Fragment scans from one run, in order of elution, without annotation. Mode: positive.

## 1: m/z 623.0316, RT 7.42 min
ProductMz: 331.9433 393.9653 413.9709 415.9685 455.9802 475.9910 477.9864 540.0034 558.0144 623.0319
Abund: 18 25 20 13 23 25 42 100 39 95

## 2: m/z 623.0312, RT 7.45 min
ProductMz: 331.9445 393.9640 413.9709 455.9833 475.9889 477.9846 540.0032 541.0022 558.0158 623.0315
Abund: 12 20 19 24 22 42 100 13 36 98

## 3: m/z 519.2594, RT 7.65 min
ProductMz: 104.9627 158.9405 179.0497 184.8707 193.0651 516.4468 517.2993 517.3625 519.2592
Abund: 2 2 3 3 2 3 2 8 100

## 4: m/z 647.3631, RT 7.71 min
ProductMz: 90.9496 158.9453 172.9600 200.9327 226.9359 240.9507 377.1564 519.2626 645.4877 647.3651
Abund: 4 5 2 2 4 2 2 2 4 100

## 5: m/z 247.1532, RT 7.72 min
ProductMz: 83.0335 107.0351 124.0639 125.0662 148.0661 165.0947
Abund: 6 7 100 5 25 11

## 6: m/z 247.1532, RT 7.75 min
ProductMz: 83.0336 107.0360 124.0636 125.0667 148.0662 165.0934
Abund: 5 11 100 5 23 5

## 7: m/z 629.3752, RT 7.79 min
ProductMz: 158.9440 179.0874 200.9333 226.9367 240.9506 427.2754 571.5085 627.3231 627.5317 629.3742
Abund: 12 5 5 9 4 5 6 6 15 100

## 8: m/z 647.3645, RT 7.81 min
ProductMz: 90.9512 123.0233 158.9435 172.9597 226.9356 608.4191 609.4233 645.4957 645.5883 647.3659
Abund: 5 3 5 3 4 10 5 6 3 100

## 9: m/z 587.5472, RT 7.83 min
ProductMz: 90.9481 104.9675 158.9450 223.0787 418.2450 519.2606 520.2658 521.2726 585.5192 587.5481
Abund: 5 4 6 4 3 43 12 5 8 100

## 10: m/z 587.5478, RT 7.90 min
ProductMz: 90.9501 158.9446 474.3052 519.2600 520.2630 521.2598 530.3737 585.4499 585.5131 587.5460
Abund: 4 5 9 42 15 5 4 9 5 100

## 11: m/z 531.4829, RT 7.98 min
ProductMz: 90.9505 158.9439 226.9364 237.0959 240.9598 255.1103 529.3063 529.3717 529.4222 531.4843
Abund: 10 5 4 4 3 3 3 3 6 100

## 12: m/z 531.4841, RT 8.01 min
ProductMz: 90.9496 158.9439 175.0179 184.8714 209.0614 226.9364 529.3765 529.4395 529.4694 531.4836
Abund: 9 11 5 6 4 5 5 5 6 100

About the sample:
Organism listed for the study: Skin microbe isolates
MS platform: impact HD
Study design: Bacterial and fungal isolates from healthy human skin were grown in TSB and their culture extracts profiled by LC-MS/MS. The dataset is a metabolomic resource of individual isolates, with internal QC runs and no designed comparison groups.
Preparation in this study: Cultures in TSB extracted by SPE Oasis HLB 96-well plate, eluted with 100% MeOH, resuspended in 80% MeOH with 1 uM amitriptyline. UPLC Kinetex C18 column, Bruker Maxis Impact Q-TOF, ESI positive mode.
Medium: TSB
Material: culture extract of skin isolate
Setting: human skin isolate
Extract: SPE HLB, 100% MeOH elution
Data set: Human Skin Microbiome Isolates
MassIVE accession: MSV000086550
